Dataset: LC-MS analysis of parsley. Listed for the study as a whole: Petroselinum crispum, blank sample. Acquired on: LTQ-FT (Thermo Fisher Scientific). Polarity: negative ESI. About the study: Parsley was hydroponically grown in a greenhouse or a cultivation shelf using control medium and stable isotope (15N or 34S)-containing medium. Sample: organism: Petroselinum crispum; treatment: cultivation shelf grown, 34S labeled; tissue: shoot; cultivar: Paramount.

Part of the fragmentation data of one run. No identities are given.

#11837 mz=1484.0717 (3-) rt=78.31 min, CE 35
872.5615   22%
1216.7432   6%
1304.5536   16%
1309.8130   45%
1324.4863   21%
1365.7595   23%
1424.4309   14%
1439.7509   10%
1444.0503   40%
1447.9974   68%
1453.2395   7%
1454.2865   100%
1457.2552   41%
1457.9363   27%
1461.7465   26%
1463.1705   31%
1469.1859   29%
1692.1659   52%
1964.2960   9%
1965.5481   12%
1986.7013   28%
1989.8362   14%

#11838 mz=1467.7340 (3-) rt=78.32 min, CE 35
1039.8837   16%
1285.2839   73%
1295.3998   28%
1337.0461   15%
1350.5837   20%
1432.0842   52%
1437.9938   100%
1438.8094   15%
1447.2532   67%
1593.9341   11%
1639.1908   6%
1851.6227   18%
1860.3680   12%
1965.6512   5%

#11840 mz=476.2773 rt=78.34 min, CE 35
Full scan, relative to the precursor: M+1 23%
279.2542   100%

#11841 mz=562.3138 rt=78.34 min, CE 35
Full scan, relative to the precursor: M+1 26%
502.3257   100%

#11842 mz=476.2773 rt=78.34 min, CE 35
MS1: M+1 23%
279.2835   100%
280.2983   21%

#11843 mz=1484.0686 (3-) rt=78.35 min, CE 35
639.6901   60%
646.2743   56%
692.3365   18%
1350.9159   26%
1365.8711   55%
1386.5648   31%
1444.4502   67%
1454.1405   31%
1458.9844   31%
1462.8917   100%
1603.5712   14%
1610.0717   46%
1719.2156   42%
1875.0963   57%
1880.5153   50%
1965.0842   35%
1967.1105   55%
1971.9681   47%
1975.0438   25%
1986.2582   46%
1987.4841   34%
1990.1296   15%

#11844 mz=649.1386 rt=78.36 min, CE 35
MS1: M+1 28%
229.2331   7%
339.2569   16%
342.3727   5%
430.8877   22%
445.7913   21%
517.2396   6%
561.0284   16%
562.2853   8%
585.1897   14%
588.9065   15%
602.2977   5%
603.3777   24%
605.2370   100%
630.2817   25%
631.7082   36%

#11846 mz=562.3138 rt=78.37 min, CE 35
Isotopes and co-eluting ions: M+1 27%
269.0889   32%
431.2618   5%
502.4731   38%
503.4706   100%

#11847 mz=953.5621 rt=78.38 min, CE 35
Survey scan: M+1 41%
381.4366   66%
384.2836   41%
410.0810   45%
476.1962   20%
595.7928   21%
597.1716   92%
651.5570   24%
672.4283   100%
723.2444   39%
891.0523   26%
897.3926   67%
899.8837   29%
909.3529   11%
936.6163   70%

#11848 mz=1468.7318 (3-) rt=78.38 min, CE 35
1295.8905   14%
1310.4926   8%
1328.3357   5%
1351.1213   5%
1422.6471   5%
1428.7806   13%
1432.5985   13%
1437.4043   5%
1438.7240   100%
1441.3726   4%
1443.1736   20%
1443.8521   5%
1447.3873   39%
1453.3395   16%
1944.3619   13%
1966.0085   10%
1966.6897   9%

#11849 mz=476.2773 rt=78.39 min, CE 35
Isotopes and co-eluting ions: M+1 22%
279.3248   36%
280.2830   100%
281.2779   12%

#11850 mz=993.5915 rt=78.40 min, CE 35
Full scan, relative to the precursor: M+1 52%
279.3151   17%
476.2768   100%
618.7965   5%
769.0591   6%
970.7000   7%

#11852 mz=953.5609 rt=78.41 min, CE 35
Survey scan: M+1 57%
279.2997   11%
397.3240   12%
476.4578   20%
569.6344   100%
582.8715   13%
588.4244   15%
623.1642   20%
637.9077   9%
703.9528   6%
767.2777   5%
833.3869   25%
836.0329   9%
886.1683   7%
914.6912   13%
917.4621   22%
935.6054   11%

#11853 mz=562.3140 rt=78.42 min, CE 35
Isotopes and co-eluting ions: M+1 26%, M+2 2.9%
269.1560   43%
431.2057   9%
502.3364   45%
503.3624   100%

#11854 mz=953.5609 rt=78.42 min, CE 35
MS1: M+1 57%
476.4836   88%
477.2151   15%
623.5671   15%
751.7139   19%
781.8029   74%
816.3102   25%
858.7484   24%
908.5357   27%
918.3343   24%
937.6260   100%

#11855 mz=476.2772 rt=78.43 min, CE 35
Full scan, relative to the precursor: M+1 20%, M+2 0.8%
279.3040   36%
280.2707   100%
281.3113   10%

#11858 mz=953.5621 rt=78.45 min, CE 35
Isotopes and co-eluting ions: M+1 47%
415.3921   33%
441.2737   19%
476.3626   100%
501.5124   44%
563.2973   21%
591.4724   33%
597.5576   23%
603.2578   62%
679.0413   36%
733.5919   24%
817.2302   16%
917.7090   98%
918.6265   13%
936.1004   87%

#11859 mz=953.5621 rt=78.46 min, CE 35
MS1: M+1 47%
429.9656   20%
476.5652   65%
609.4805   43%
767.5449   27%
817.4195   17%
846.4446   46%
892.6082   34%
910.6059   91%
918.7296   26%
936.2441   100%
937.9785   48%

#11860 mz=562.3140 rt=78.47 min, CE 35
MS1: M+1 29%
269.0857   46%
431.2396   9%
502.4172   21%
503.3466   100%

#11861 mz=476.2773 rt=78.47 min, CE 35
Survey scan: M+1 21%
279.3074   55%
280.2892   100%
281.3136   57%

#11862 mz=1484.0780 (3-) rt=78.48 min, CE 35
1006.3408   5%
1141.6002   30%
1279.6464   16%
1380.1597   25%
1438.0304   28%
1444.4935   37%
1449.1224   24%
1454.0254   100%
1462.6338   32%
1825.1420   9%
1977.3938   22%
1987.0233   19%

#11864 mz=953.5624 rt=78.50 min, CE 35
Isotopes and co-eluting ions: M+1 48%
376.1025   43%
476.4852   67%
617.3185   24%
697.5564   100%
701.1271   24%
755.0392   39%
788.2325   32%
870.2791   51%
891.6938   33%
906.6031   27%
908.5562   62%

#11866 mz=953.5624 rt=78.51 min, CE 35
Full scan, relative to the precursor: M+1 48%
279.2619   13%
478.2712   25%
493.2380   61%
529.0970   7%
580.9494   17%
625.3771   19%
664.7941   7%
669.4940   35%
737.0595   21%
848.8087   31%
853.2698   11%
859.7094   79%
893.9460   18%
919.5987   6%
927.5511   12%
936.4638   24%
937.2972   100%

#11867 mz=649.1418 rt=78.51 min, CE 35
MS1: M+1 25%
605.2502   100%
631.4202   7%

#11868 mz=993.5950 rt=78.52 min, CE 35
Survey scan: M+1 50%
476.3075   100%
477.4005   6%
478.4274   11%
893.7671   9%
923.7559   9%
949.4779   6%

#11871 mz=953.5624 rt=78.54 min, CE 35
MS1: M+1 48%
328.1065   19%
365.1548   33%
469.2944   63%
499.4048   20%
527.9811   9%
551.4062   20%
617.6273   17%
625.2272   9%
722.9721   22%
753.3409   17%
826.0991   28%
859.6803   100%
885.5130   25%
895.7304   24%
899.4857   81%
911.4589   43%
919.6829   12%
937.5906   17%

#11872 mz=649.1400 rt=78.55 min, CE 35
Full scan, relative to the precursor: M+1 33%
603.2603   4%
605.3190   100%
631.2629   9%

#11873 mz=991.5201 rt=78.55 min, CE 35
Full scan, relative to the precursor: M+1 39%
476.3126   100%
477.2374   14%
478.3819   15%
565.2747   6%
567.4581   4%
757.3504   5%
787.3035   5%
947.5695   5%

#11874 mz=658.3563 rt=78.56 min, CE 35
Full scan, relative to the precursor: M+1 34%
216.1739   14%
263.2968   10%
293.1762   25%
296.3499   13%
327.0832   12%
332.0029   26%
351.1307   20%
396.2016   26%
470.8248   14%
476.3984   21%
524.2777   9%
528.3478   6%
562.1801   14%
566.7283   27%
570.5447   7%
595.3232   30%
597.5527   14%
598.7308   15%
612.4257   100%
614.5190   16%
639.6977   28%
640.5029   56%

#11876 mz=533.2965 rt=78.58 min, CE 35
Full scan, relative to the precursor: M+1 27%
251.2859   82%
253.1449   8%
341.1142   4%
372.0959   4%
421.2714   4%
449.3311   5%
487.2184   100%
489.3440   6%
501.4277   10%
515.3505   9%
